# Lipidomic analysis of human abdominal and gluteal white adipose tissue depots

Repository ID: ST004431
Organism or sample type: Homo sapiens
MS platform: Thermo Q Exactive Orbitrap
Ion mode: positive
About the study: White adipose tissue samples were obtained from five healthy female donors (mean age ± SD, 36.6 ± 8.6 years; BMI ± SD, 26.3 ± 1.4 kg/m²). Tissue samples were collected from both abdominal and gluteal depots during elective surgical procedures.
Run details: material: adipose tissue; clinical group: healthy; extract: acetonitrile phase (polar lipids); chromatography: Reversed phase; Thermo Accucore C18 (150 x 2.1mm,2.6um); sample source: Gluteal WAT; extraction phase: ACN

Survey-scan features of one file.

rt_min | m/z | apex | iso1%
32.89 | 673.2262 | 2.5e4 | -
32.93 | 306.8526 | 3.2e5 | -
32.93 | 346.8894 | 1.7e5 | -
32.93 | 492.8857 | 1.5e5 | -
32.93 | 566.8302 | 1.1e5 | -
32.93 | 426.8025 | 8.4e4 | -
32.93 | 634.8191 | 8.3e4 | -
32.93 | 488.8223 | 6.4e4 | -
32.93 | 556.8097 | 6.0e4 | -
32.93 | 640.7739 | 4.9e4 | -
32.93 | 606.8670 | 4.7e4 | -
32.93 | 708.7616 | 4.5e4 | -
32.93 | 322.8266 | 4.2e4 | -
32.93 | 664.6215 | 4.1e4 | -
32.93 | 708.6476 | 3.5e4 | -
32.93 | 691.2379 | 3.5e4 | -
32.93 | 390.8143 | 3.4e4 | -
32.93 | 647.2113 | 3.3e4 | -
32.93 | 586.2081 | 3.3e4 | -
32.93 | 308.8485 | 3.2e4 | -
32.93 | 578.8707 | 3.0e4 | -
32.93 | 637.5720 | 3.0e4 | 94
32.93 | 386.9263 | 3.0e4 | -
32.93 | 596.8444 | 2.9e4 | -
32.93 | 348.8864 | 2.8e4 | -
32.93 | 562.7653 | 2.5e4 | -
32.93 | 645.2439 | 2.3e4 | -
32.98 | 284.8707 | 2.4e5 | -
32.98 | 278.9017 | 1.7e5 | -
32.98 | 498.8424 | 1.5e5 | -
32.98 | 404.8205 | 9.5e4 | -
32.98 | 504.7992 | 8.8e4 | -
32.98 | 420.8344 | 7.8e4 | -
32.98 | 572.7866 | 6.6e4 | -
32.98 | 538.8792 | 6.3e4 | -
32.98 | 680.8110 | 3.8e4 | -
32.98 | 699.8422 | 3.2e4 | -
32.98 | 674.8541 | 3.0e4 | -
32.98 | 726.4585 | 3.0e4 | -
32.98 | 494.7778 | 2.9e4 | -
32.98 | 454.9134 | 2.9e4 | -
32.98 | 735.0631 | 2.9e4 | -
32.98 | 686.7670 | 2.9e4 | -
32.98 | 528.8576 | 2.9e4 | -
32.98 | 280.8990 | 2.7e4 | -
32.98 | 735.2642 | 2.6e4 | -
32.98 | 622.7294 | 2.6e4 | -
32.98 | 300.8447 | 2.4e4 | -
32.98 | 354.8425 | 2.4e4 | -
32.98 | 586.0408 | 2.1e4 | 143
33.02 | 352.8460 | 1.1e5 | -
33.02 | 382.8383 | 8.8e4 | -
33.02 | 544.8360 | 6.9e4 | -
33.02 | 330.8637 | 5.4e4 | -
33.02 | 612.8230 | 5.3e4 | -
33.02 | 270.9718 | 4.8e4 | -
33.02 | 622.8965 | 4.1e4 | 52
33.02 | 615.7260 | 4.0e4 | -
33.02 | 593.3790 | 3.8e4 | 90
33.02 | 618.7794 | 3.6e4 | -
33.02 | 690.8333 | 3.5e4 | -
33.02 | 578.7433 | 3.5e4 | -
33.02 | 514.8164 | 3.3e4 | -
33.02 | 608.5554 | 3.2e4 | -
33.02 | 460.8700 | 3.0e4 | -
33.02 | 748.7988 | 2.9e4 | -
33.02 | 404.8078 | 2.9e4 | -
33.02 | 524.7726 | 2.8e4 | -
33.02 | 286.8667 | 2.4e4 | -
33.02 | 502.7901 | 2.4e4 | -
33.02 | 582.8045 | 2.2e4 | -
33.02 | 666.9231 | 2.2e4 | -
33.02 | 392.8834 | 2.1e4 | -
33.02 | 584.6985 | 2.1e4 | -
33.07 | 436.8112 | 1.2e5 | -
33.07 | 470.8919 | 9.0e4 | -
33.07 | 476.8484 | 8.7e4 | -
33.07 | 630.4017 | 4.9e4 | -
33.07 | 482.8053 | 4.6e4 | -
33.07 | 510.7557 | 3.6e4 | -
33.07 | 446.8287 | 3.0e4 | -
33.07 | 717.4530 | 2.8e4 | -
33.07 | 562.7166 | 2.8e4 | -
33.07 | 322.9344 | 2.7e4 | -
33.07 | 702.7452 | 2.6e4 | -
33.07 | 488.7732 | 2.6e4 | -
33.07 | 518.4338 | 1.7e4 | -
33.07 | 278.8625 | 1.7e4 | -
33.11 | 402.9037 | 1.1e5 | 18
33.11 | 408.8611 | 7.9e4 | -
33.11 | 634.7574 | 3.1e4 | -
33.11 | 540.7351 | 3.1e4 | -
33.11 | 522.8399 | 2.5e4 | -
33.11 | 764.7760 | 2.3e4 | -
33.11 | 742.7805 | 2.1e4 | -
33.11 | 590.8284 | 1.9e4 | -
33.11 | 303.9030 | 1.8e4 | -
33.11 | 668.8371 | 1.7e4 | -
33.16 | 420.7847 | 6.7e4 | -
33.16 | 398.8028 | 5.0e4 | -
33.16 | 414.8177 | 4.9e4 | -
33.16 | 381.8994 | 4.2e4 | -
33.16 | 674.7920 | 3.0e4 | -
33.16 | 637.7384 | 2.8e4 | -
33.16 | 360.8934 | 2.6e4 | -
33.16 | 652.5802 | 2.5e4 | -
33.16 | 659.5848 | 2.4e4 | -
33.16 | 496.7709 | 2.3e4 | -
33.16 | 340.8733 | 2.2e4 | -
33.16 | 572.7264 | 2.0e4 | -
33.16 | 516.8846 | 1.9e4 | -
33.16 | 640.7144 | 1.8e4 | -
33.16 | 748.7369 | 1.8e4 | -
33.20 | 334.9158 | 1.3e5 | -
33.20 | 326.9860 | 5.6e4 | -
33.20 | 566.7699 | 4.9e4 | -
33.20 | 400.9299 | 3.8e4 | -
33.20 | 644.9094 | 3.8e4 | -
33.20 | 600.8503 | 3.2e4 | -
33.20 | 612.7608 | 2.7e4 | -
33.20 | 518.7523 | 2.5e4 | -
33.25 | 341.8622 | 3.0e4 | -
33.25 | 420.9015 | 2.5e4 | -
33.25 | 332.9415 | 1.9e4 | -
33.30 | 300.0250 | 5.1e4 | -
33.30 | 532.8623 | 4.9e4 | -
33.30 | 358.8829 | 2.9e4 | -
33.30 | 615.3916 | 2.5e4 | -
33.30 | 530.8887 | 2.4e4 | -
33.30 | 458.8611 | 2.3e4 | -
33.30 | 300.8354 | 2.0e4 | -
33.34 | 464.8747 | 6.8e4 | -
33.34 | 403.8330 | 4.9e4 | -
33.34 | 307.9549 | 4.6e4 | -
33.34 | 338.9118 | 4.6e4 | -
33.34 | 313.9114 | 4.4e4 | -
33.34 | 284.9389 | 3.7e4 | -
33.34 | 417.8480 | 2.7e4 | -
33.34 | 373.9692 | 2.6e4 | -
33.34 | 394.9738 | 2.5e4 | -
33.34 | 463.8908 | 2.4e4 | -
33.34 | 316.9294 | 2.4e4 | -
33.34 | 371.8659 | 2.1e4 | -
33.34 | 340.2603 | 1.8e4 | -
33.34 | 278.8536 | 1.7e4 | -
33.39 | 430.7940 | 9.8e4 | -
33.39 | 266.9282 | 3.7e4 | -
33.39 | 357.9559 | 3.2e4 | -
33.39 | 546.8662 | 2.9e4 | -
33.39 | 376.8212 | 2.9e4 | -
33.39 | 279.0331 | 2.9e4 | -
33.39 | 370.9158 | 2.8e4 | -
33.39 | 280.9940 | 2.7e4 | -
33.39 | 436.8796 | 2.6e4 | -
33.39 | 752.6742 | 2.5e4 | -
33.39 | 351.9870 | 2.4e4 | -
33.39 | 437.9136 | 2.3e4 | -
33.39 | 342.2283 | 2.0e4 | -
33.39 | 336.9127 | 1.9e4 | -
33.39 | 770.2846 | 1.9e4 | -
33.39 | 736.7631 | 1.9e4 | -
33.43 | 456.9444 | 3.8e4 | -
33.43 | 292.9429 | 3.7e4 | -
33.43 | 628.7404 | 3.0e4 | -
33.43 | 315.9088 | 2.7e4 | -
33.43 | 600.7888 | 2.4e4 | -
33.43 | 594.8337 | 2.3e4 | -
33.43 | 668.7757 | 2.3e4 | -
33.43 | 379.9376 | 2.3e4 | -
33.43 | 335.9172 | 2.1e4 | -
33.43 | 717.8543 | 2.0e4 | -
33.43 | 752.7420 | 2.0e4 | -
33.43 | 662.8208 | 1.8e4 | -
33.43 | 340.2854 | 1.5e4 | -
33.48 | 376.8721 | 2.7e4 | -
33.48 | 459.8480 | 2.6e4 | -
33.48 | 696.7277 | 2.2e4 | -
33.48 | 484.8953 | 1.9e4 | -
33.48 | 346.2234 | 1.7e4 | -
33.52 | 436.9297 | 2.4e4 | -
33.52 | 264.9674 | 2.3e4 | -
33.52 | 519.9051 | 1.9e4 | -
33.57 | 348.9331 | 3.8e4 | -
33.57 | 610.8105 | 3.1e4 | -
33.57 | 542.8239 | 2.5e4 | -
33.57 | 708.8485 | 2.4e4 | -
33.57 | 616.7676 | 2.2e4 | -
33.57 | 280.2126 | 1.9e4 | -
33.57 | 526.8460 | 1.9e4 | -
33.62 | 414.8972 | 2.5e4 | -
33.62 | 684.7540 | 2.4e4 | -
33.62 | 292.9865 | 2.1e4 | -
33.66 | 717.4528 | 2.8e4 | -
33.66 | 445.9610 | 2.4e4 | -
33.66 | 335.0335 | 2.0e4 | -
33.66 | 571.7866 | 1.9e4 | -
33.66 | 586.2075 | 1.9e4 | -
33.66 | 288.8617 | 1.9e4 | -
33.66 | 260.0021 | 1.8e4 | -
33.66 | 818.5768 | 1.6e4 | -
33.71 | 314.2334 | 1.9e4 | -
33.75 | 440.8109 | 2.3e4 | -
33.75 | 540.9096 | 2.0e4 | -
33.75 | 290.2698 | 1.5e4 | -
33.80 | 527.8344 | 2.4e4 | -
33.80 | 325.9176 | 2.2e4 | -
33.80 | 622.7293 | 2.2e4 | -
33.80 | 306.8726 | 1.9e4 | -
33.84 | 271.1168 | 1.8e4 | -
33.89 | 652.2470 | 2.7e4 | -
33.89 | 376.2712 | 2.6e4 | -
33.89 | 504.8190 | 2.2e4 | -
33.89 | 470.8227 | 2.1e4 | -
33.89 | 374.2546 | 1.7e4 | -
33.89 | 599.3814 | 1.6e4 | -
33.94 | 678.7981 | 2.7e4 | -
33.94 | 618.7721 | 1.8e4 | -
33.94 | 329.2806 | 1.8e4 | -
33.94 | 735.2637 | 1.6e4 | -
33.94 | 318.2282 | 1.6e4 | -
33.98 | 358.2595 | 1.9e4 | -
34.03 | 296.8647 | 2.4e4 | -
34.03 | 746.7848 | 2.0e4 | -
34.03 | 301.1642 | 2.0e4 | -
34.03 | 391.9200 | 1.9e4 | -
34.03 | 612.5573 | 1.7e4 | -
34.07 | 454.2925 | 2.2e4 | -
34.07 | 297.1702 | 1.9e4 | -
34.07 | 319.2254 | 1.6e4 | -
34.12 | 462.3313 | 2.1e4 | -
34.12 | 284.2228 | 1.9e4 | -
34.12 | 436.3431 | 1.7e4 | -
34.12 | 360.2387 | 1.6e4 | -
34.16 | 666.9219 | 1.8e4 | -
34.16 | 331.2099 | 1.7e4 | -
34.16 | 555.0942 | 1.7e4 | -
34.21 | 601.0504 | 3.1e4 | -
34.21 | 433.8980 | 2.0e4 | -
34.21 | 317.9063 | 1.7e4 | -
34.21 | 279.1962 | 1.6e4 | -
34.25 | 344.2804 | 1.8e4 | -
34.30 | 272.2308 | 2.2e4 | -
34.30 | 618.7716 | 1.8e4 | -
34.34 | 527.8695 | 2.3e4 | -
34.43 | 593.3777 | 2.2e4 | -
34.43 | 295.1534 | 1.9e4 | -
34.48 | 645.7903 | 2.2e4 | -
34.48 | 576.7861 | 1.6e4 | -
34.52 | 359.9533 | 2.2e4 | -
34.52 | 342.8608 | 1.8e4 | -
34.57 | 271.1166 | 1.8e4 | -
34.61 | 487.1063 | 1.7e4 | -
34.61 | 290.1968 | 1.4e4 | -
34.65 | 284.2226 | 1.6e4 | -
